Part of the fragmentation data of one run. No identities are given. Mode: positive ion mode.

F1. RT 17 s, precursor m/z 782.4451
m/z, RA
196.865, 30
198.861, 28
254.823, 71
256.821, 100
258.816, 47
312.781, 18
314.780, 36
316.776, 20
370.744, 18
372.738, 26
374.734, 30
428.699, 10
430.694, 32
432.694, 42
434.691, 16
488.653, 17
490.653, 19
548.611, 16

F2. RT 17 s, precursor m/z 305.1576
m/z, RA
145.016, 4
151.072, 5
152.945, 92
170.955, 100
188.965, 73
206.976, 7
212.237, 27
230.957, 6
233.151, 23
248.969, 5
305.158, 86

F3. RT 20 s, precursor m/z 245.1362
m/z, RA
153.891, 9
157.014, 6
159.007, 11
172.111, 15
186.925, 13
187.002, 9
211.054, 5
228.176, 12
229.182, 6
243.120, 16
245.136, 100

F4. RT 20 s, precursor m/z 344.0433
m/z, RA
152.945, 77
154.942, 33
170.049, 43
170.956, 75
172.952, 26
188.015, 33
188.060, 49
188.966, 59
190.963, 19
206.026, 62
206.071, 50
208.021, 18
224.036, 100
226.034, 37
242.048, 31
248.062, 18
269.135, 26
284.041, 20

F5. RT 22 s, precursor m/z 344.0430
m/z, RA
152.036, 22
152.944, 96
154.942, 23
170.048, 35
170.954, 84
172.952, 29
188.014, 36
188.058, 52
188.966, 63
190.961, 20
206.026, 51
206.070, 42
224.036, 100
226.033, 28
242.046, 23
248.063, 15
269.133, 26
284.041, 25

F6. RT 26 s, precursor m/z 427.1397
m/z, RA
157.012, 9
165.016, 9
181.010, 43
191.058, 13
193.060, 11
199.019, 13
209.071, 18
211.059, 11
235.057, 70
236.063, 12
237.057, 7
247.110, 14
253.069, 100
254.072, 15
289.126, 8
321.128, 14
355.263, 30
367.195, 11

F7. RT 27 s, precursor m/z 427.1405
m/z, RA
155.023, 7
157.012, 8
165.016, 15
181.010, 20
191.066, 7
199.020, 23
209.068, 13
211.055, 11
233.075, 6
235.059, 37
253.068, 100
271.115, 6
287.135, 7
289.127, 6
321.131, 10
355.262, 11
356.266, 6
367.188, 11

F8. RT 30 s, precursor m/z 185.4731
m/z, RA
144.988, 9
147.976, 7
149.944, 27
150.949, 25
151.954, 8
152.929, 100
152.962, 7
153.935, 13
153.958, 28
154.928, 13
155.953, 9
156.082, 7
157.012, 7
160.950, 7
163.955, 8
167.953, 32
168.960, 35
170.940, 10

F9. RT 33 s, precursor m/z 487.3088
m/z, RA
213.164, 16
227.174, 4
241.196, 5
245.149, 7
247.087, 5
247.169, 4
269.135, 9
277.093, 5
319.243, 5
333.149, 5
355.265, 100
356.267, 30
373.272, 6
425.259, 4

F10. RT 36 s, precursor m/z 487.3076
m/z, RA
147.115, 6
159.115, 7
211.144, 5
213.160, 8
227.146, 4
245.154, 6
261.099, 5
269.136, 5
319.240, 4
355.263, 100
356.268, 27
373.275, 10
374.277, 6

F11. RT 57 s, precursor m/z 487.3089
m/z, RA
159.116, 7
213.162, 7
227.178, 8
241.198, 6
245.153, 7
259.169, 4
273.185, 4
355.263, 100
356.266, 27
357.274, 7
373.275, 10
374.277, 5

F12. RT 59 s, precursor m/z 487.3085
m/z, RA
159.113, 5
213.162, 7
245.155, 8
261.182, 4
273.182, 5
337.252, 4
355.263, 100
356.265, 26
373.275, 12

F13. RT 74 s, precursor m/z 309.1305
m/z, RA
152.945, 100
154.942, 29
170.955, 100
171.111, 5
172.951, 22
186.929, 5
188.965, 85
190.962, 23
230.962, 6
248.968, 11
250.964, 8
309.128, 22

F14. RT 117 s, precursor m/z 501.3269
m/z, RA
147.115, 8
159.004, 6
161.130, 10
173.130, 8
199.148, 14
201.162, 7
213.166, 11
215.180, 6
227.141, 7
259.171, 7
319.243, 6
337.254, 14
369.282, 100
370.281, 43
387.286, 17
403.227, 9
421.236, 31
422.241, 9

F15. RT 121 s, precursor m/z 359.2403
m/z, RA
149.025, 3
167.086, 3
199.045, 3
207.118, 3
247.051, 4
257.116, 4
259.125, 4
281.169, 11
341.094, 23
342.098, 6
359.240, 100

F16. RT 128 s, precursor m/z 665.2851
m/z, RA
321.246, 12
322.243, 16
323.150, 6
325.199, 100
326.200, 22
337.198, 16
339.213, 17
339.243, 18
340.225, 8
340.249, 9
341.093, 7
357.249, 11
361.236, 10
363.079, 8
364.072, 6
365.227, 12
367.248, 10
373.227, 7

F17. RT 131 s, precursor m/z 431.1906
m/z, RA
151.077, 6
157.101, 6
159.007, 10
163.072, 6
166.077, 9
167.088, 8
243.096, 6
261.067, 8
333.151, 7
335.170, 20
337.183, 10
353.179, 26
354.177, 9
355.109, 100
355.192, 14
356.113, 21
411.330, 6
429.321, 16

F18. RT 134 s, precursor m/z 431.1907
m/z, RA
166.075, 6
167.089, 6
181.101, 4
249.105, 5
311.122, 7
333.156, 7
335.166, 38
336.169, 9
337.186, 16
351.161, 6
353.182, 14
355.109, 100
355.194, 12
356.116, 11
429.322, 23

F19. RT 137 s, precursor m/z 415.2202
m/z, RA
152.062, 8
165.073, 4
241.109, 4
247.050, 5
259.127, 5
265.064, 8
319.194, 6
337.206, 16
339.218, 11
341.093, 100
353.169, 5
355.114, 13
355.218, 11

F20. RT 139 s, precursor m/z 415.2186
m/z, RA
152.061, 6
167.087, 9
228.094, 8
242.110, 5
247.054, 8
259.124, 9
265.062, 10
277.130, 4
337.204, 20
339.217, 4
341.094, 100
353.182, 4
355.111, 18
355.215, 8
356.215, 4
357.234, 6

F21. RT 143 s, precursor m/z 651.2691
m/z, RA
322.240, 6
325.198, 100
326.202, 21
335.166, 6
349.063, 5
351.181, 5
351.215, 11
353.178, 11
353.230, 9
355.109, 15

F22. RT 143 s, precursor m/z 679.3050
m/z, RA
321.246, 7
325.198, 100
326.201, 18
327.075, 7
337.106, 11
339.217, 28
341.090, 14
343.225, 9
351.218, 18
353.184, 14
353.227, 11
363.251, 8
365.227, 8
367.240, 8
379.214, 10
379.242, 9
381.182, 7
381.220, 9

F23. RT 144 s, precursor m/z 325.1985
m/z, RA
152.061, 90
153.069, 98
154.075, 14
167.083, 21
168.057, 22
168.917, 14
186.928, 20
187.001, 18
195.081, 16
207.173, 14
215.025, 35
223.076, 17
228.091, 18
229.100, 37
233.036, 100
251.047, 88
252.051, 16
325.199, 71

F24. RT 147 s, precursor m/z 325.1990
m/z, RA
146.007, 8
152.062, 73
153.068, 68
154.076, 8
167.085, 12
168.055, 15
169.063, 12
186.927, 14
187.000, 9
215.027, 33
223.076, 11
228.093, 25
229.100, 15
233.036, 100
251.047, 61
252.053, 12
323.148, 7
325.199, 82

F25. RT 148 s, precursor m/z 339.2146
m/z, RA
152.062, 100
153.067, 27
165.070, 73
166.079, 35
167.084, 63
168.091, 10
182.072, 19
228.094, 30
229.043, 23
233.035, 16
247.050, 77
251.036, 14
265.061, 18
266.068, 9
323.081, 9
337.202, 9
339.216, 11

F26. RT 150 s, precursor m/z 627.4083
m/z, RA
301.143, 5
325.198, 59
326.206, 13
327.079, 100
328.084, 17
624.036, 8

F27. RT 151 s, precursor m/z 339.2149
m/z, RA
152.061, 100
153.066, 25
157.076, 7
165.071, 53
166.076, 19
167.084, 33
171.084, 7
182.071, 14
228.093, 28
229.040, 28
233.036, 23
247.052, 75
248.056, 8
249.041, 10
265.063, 44
296.293, 29
321.245, 8
339.215, 16

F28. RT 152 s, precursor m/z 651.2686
m/z, RA
265.177, 35
321.238, 26
322.241, 32
323.256, 26
324.258, 15
325.199, 100
325.235, 37
327.078, 89
328.082, 20
329.156, 10
335.167, 20
339.233, 14
349.061, 28
351.213, 31
353.177, 32
353.231, 24
355.109, 61
355.188, 10

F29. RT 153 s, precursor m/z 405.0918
m/z, RA
153.069, 9
233.035, 13
251.046, 8
327.078, 100
328.081, 21

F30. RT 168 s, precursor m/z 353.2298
m/z, RA
149.024, 12
152.062, 28
155.104, 14
165.069, 100
166.077, 63
167.085, 36
175.014, 13
179.084, 13
181.101, 20
229.037, 21
241.098, 14
242.106, 20
243.054, 14
247.050, 50
261.068, 63
265.061, 25
279.075, 20
353.231, 40

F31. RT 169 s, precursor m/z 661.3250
m/z, RA
293.247, 7
321.239, 100
322.243, 18
353.229, 10
361.233, 6
363.075, 56
364.081, 9
365.229, 8
367.243, 13

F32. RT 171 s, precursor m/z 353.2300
m/z, RA
145.099, 10
152.062, 58
165.071, 60
166.077, 100
167.084, 30
182.073, 12
189.030, 12
193.077, 11
229.038, 26
242.106, 18
243.060, 12
247.052, 51
255.175, 16
261.063, 17
262.069, 10
265.062, 43
279.077, 16
353.226, 47

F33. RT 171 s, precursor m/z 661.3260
m/z, RA
245.225, 5
263.236, 4
293.247, 9
321.240, 100
322.243, 20
363.075, 46
364.079, 9
365.230, 14
367.244, 10

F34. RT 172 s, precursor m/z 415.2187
m/z, RA
152.060, 8
167.085, 5
229.043, 4
247.050, 9
259.123, 7
265.061, 4
319.195, 4
337.205, 20
341.093, 100
355.108, 7
355.215, 10

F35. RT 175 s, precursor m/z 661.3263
m/z, RA
157.123, 7
245.225, 6
293.246, 7
319.224, 11
321.165, 6
321.240, 100
322.244, 23
323.216, 8
323.254, 25
324.253, 8
325.202, 12
325.234, 7
333.240, 11
341.094, 16
353.228, 14
363.076, 84
364.080, 21
365.227, 6

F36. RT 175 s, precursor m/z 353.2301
m/z, RA
152.061, 92
165.069, 100
166.077, 98
168.087, 20
181.099, 16
185.098, 17
195.137, 20
197.091, 19
229.043, 27
242.108, 38
243.054, 33
247.054, 82
261.067, 82
265.064, 55
273.187, 20
279.078, 27
351.212, 19
353.229, 36

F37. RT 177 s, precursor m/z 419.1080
m/z, RA
152.061, 10
155.106, 4
165.069, 5
166.078, 5
167.083, 6
233.030, 4
247.051, 7
265.058, 6
339.223, 13
341.094, 100
342.097, 20
343.103, 4
357.232, 12
377.086, 4

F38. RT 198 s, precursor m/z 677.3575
m/z, RA
209.114, 18
309.207, 13
311.257, 9
331.224, 29
333.242, 62
345.245, 18
351.216, 14
353.232, 23
365.197, 9
365.274, 11
367.244, 100
368.251, 23
369.132, 12
369.231, 26
379.210, 13
379.244, 14
381.260, 17
395.279, 15

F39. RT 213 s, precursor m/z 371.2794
m/z, RA
147.117, 6
149.133, 7
153.128, 8
165.070, 20
166.076, 30
167.083, 12
173.118, 5
179.085, 6
180.095, 7
181.100, 9
243.056, 6
247.048, 4
256.123, 10
261.067, 24
265.063, 10
279.077, 13
355.265, 5
369.125, 100

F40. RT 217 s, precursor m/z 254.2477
m/z, RA
149.130, 29
186.185, 100
195.100, 26
212.201, 57

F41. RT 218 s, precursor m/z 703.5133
m/z, RA
167.143, 5
223.133, 4
299.151, 5
333.239, 12
345.239, 100
346.241, 23
347.256, 7
360.250, 8
361.256, 6
367.245, 8
369.232, 7
379.281, 8
381.210, 5
381.261, 81
382.264, 19
383.264, 4
393.260, 33
395.273, 12

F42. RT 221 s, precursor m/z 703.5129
m/z, RA
181.158, 5
255.119, 4
277.254, 4
333.242, 5
345.239, 100
346.242, 23
347.248, 5
360.249, 11
379.204, 8
379.242, 9
379.281, 22
380.280, 7
381.263, 73
382.263, 15
383.268, 4
385.218, 5
393.257, 9
395.278, 16

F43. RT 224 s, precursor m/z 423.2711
m/z, RA
149.133, 10
159.094, 8
195.098, 7
223.131, 7
237.107, 8
237.146, 16
238.216, 100
239.220, 17
253.142, 6
255.245, 47
256.246, 21
267.149, 6
281.134, 6
334.276, 6
351.217, 11
369.227, 6
421.294, 22
423.275, 25

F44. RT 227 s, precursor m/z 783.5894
m/z, RA
277.254, 12
339.271, 10
355.264, 28
357.279, 45
358.280, 13
369.231, 14
379.218, 19
381.298, 30
395.277, 25
397.224, 13
399.325, 100
400.328, 23
407.270, 11
409.293, 31
423.272, 47
424.275, 16
435.304, 9
437.320, 18

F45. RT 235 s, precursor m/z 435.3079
m/z, RA
149.022, 100
150.025, 11
155.067, 6
157.124, 4
223.126, 5
237.148, 5
265.174, 12
269.141, 4
279.191, 6
281.168, 6
287.153, 7
321.243, 13
322.245, 7
433.252, 4
435.306, 51

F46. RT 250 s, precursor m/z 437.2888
m/z, RA
149.094, 5
149.130, 5
153.094, 5
155.065, 5
163.146, 5
165.104, 5
223.135, 7
239.122, 9
253.140, 14
267.155, 14
281.173, 58
282.167, 6
305.247, 6
323.151, 7
323.258, 5
333.207, 5
435.308, 59
437.290, 100

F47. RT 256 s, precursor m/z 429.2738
m/z, RA
149.131, 7
153.126, 11
169.121, 5
201.159, 6
203.127, 8
237.143, 9
251.163, 6
265.176, 7
351.249, 6
391.274, 4
393.298, 100
394.301, 24
395.302, 5

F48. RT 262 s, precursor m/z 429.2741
m/z, RA
149.133, 4
153.125, 7
251.160, 8
351.250, 6
393.298, 100
394.298, 15
427.245, 6
427.307, 10
429.269, 5

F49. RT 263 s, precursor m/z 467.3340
m/z, RA
153.127, 18
195.093, 12
225.144, 16
237.146, 63
239.160, 12
251.162, 47
253.180, 10
265.178, 44
279.191, 33
293.208, 32
307.225, 24
311.295, 16
368.355, 17
407.278, 100
408.280, 24
464.344, 13
465.355, 42
467.338, 22

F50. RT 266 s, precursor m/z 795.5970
m/z, RA
221.175, 14
237.146, 16
250.176, 22
251.161, 21
265.179, 20
389.271, 12
393.298, 55
394.298, 16
395.278, 72
396.279, 12
407.276, 51
408.279, 14
409.292, 100
410.292, 26
421.294, 17
423.273, 15
423.306, 14
429.274, 29

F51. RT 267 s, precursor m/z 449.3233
m/z, RA
153.128, 7
155.035, 10
155.105, 4
156.108, 4
173.041, 5
195.098, 6
237.144, 8
253.141, 6
267.155, 12
279.191, 6
281.171, 7
293.212, 6
333.240, 13
335.255, 4
409.256, 7
447.310, 25
447.401, 6
449.324, 100

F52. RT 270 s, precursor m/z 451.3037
m/z, RA
149.131, 5
195.096, 4
252.233, 6
253.145, 8
263.238, 5
265.180, 11
267.155, 16
269.134, 6
281.172, 44
282.173, 7
409.256, 10
421.297, 6
449.324, 100
451.303, 68

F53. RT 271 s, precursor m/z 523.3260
m/z, RA
147.118, 7
159.064, 6
165.125, 7
181.155, 7
195.100, 7
209.110, 6
296.290, 6
355.302, 6
365.264, 7
366.276, 6
381.296, 16
382.302, 7
403.282, 11
463.301, 55
464.307, 31
521.314, 14
521.347, 13
523.323, 100

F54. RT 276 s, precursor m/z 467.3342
m/z, RA
153.128, 7
209.113, 7
211.130, 8
237.146, 100
238.149, 15
251.162, 23
265.174, 11
267.158, 7
279.192, 73
280.197, 10
293.210, 13
393.264, 12
394.259, 6
407.276, 25
408.279, 6
465.323, 28
465.355, 23
467.336, 11

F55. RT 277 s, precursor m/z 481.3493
m/z, RA
209.113, 16
237.146, 48
251.161, 58
265.178, 70
279.193, 43
293.208, 39
307.226, 34
324.329, 15
335.255, 14
407.280, 23
421.291, 100
422.298, 31
447.308, 16
449.325, 22
478.358, 14
479.333, 27
479.370, 32
481.349, 26

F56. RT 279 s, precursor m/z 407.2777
m/z, RA
237.146, 100
238.149, 15
251.162, 22
265.178, 11
321.228, 6
339.239, 5
405.298, 6
407.272, 6

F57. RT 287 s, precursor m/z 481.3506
m/z, RA
209.114, 14
237.145, 49
239.163, 20
251.162, 61
252.166, 13
253.178, 28
265.177, 71
266.182, 17
279.193, 30
293.209, 29
307.223, 25
407.276, 13
421.293, 100
422.297, 29
447.308, 19
478.358, 24
479.340, 33
481.350, 42

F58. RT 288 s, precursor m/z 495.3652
m/z, RA
155.066, 8
223.131, 8
237.146, 23
251.163, 29
253.177, 12
265.178, 39
266.183, 7
267.195, 9
269.139, 18
279.193, 17
281.209, 11
293.210, 13
307.224, 19
363.249, 12
435.308, 65
436.317, 16
493.348, 20
495.365, 100

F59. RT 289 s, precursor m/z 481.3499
m/z, RA
197.114, 11
237.145, 28
239.161, 12
251.162, 73
252.165, 10
265.177, 100
266.179, 20
267.193, 16
279.194, 17
293.208, 33
307.224, 42
308.226, 10
407.276, 9
421.292, 95
422.296, 26
479.338, 12
479.373, 10
481.350, 17

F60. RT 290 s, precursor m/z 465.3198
m/z, RA
147.116, 4
153.126, 4
163.149, 5
237.144, 4
251.158, 4
253.139, 7
267.156, 17
268.162, 4
269.133, 7
281.171, 18
282.173, 4
295.190, 7
309.200, 7
323.254, 27
324.262, 8
393.265, 5
463.341, 21
465.321, 100

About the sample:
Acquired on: maXis
Method: LC-MS/MS, maXis Q-ToF, positive mode
Material: synthetic acyl ester mixture with fatty acid C19:1
Run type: standard
Title: Synthetic mixtures of acyl esters
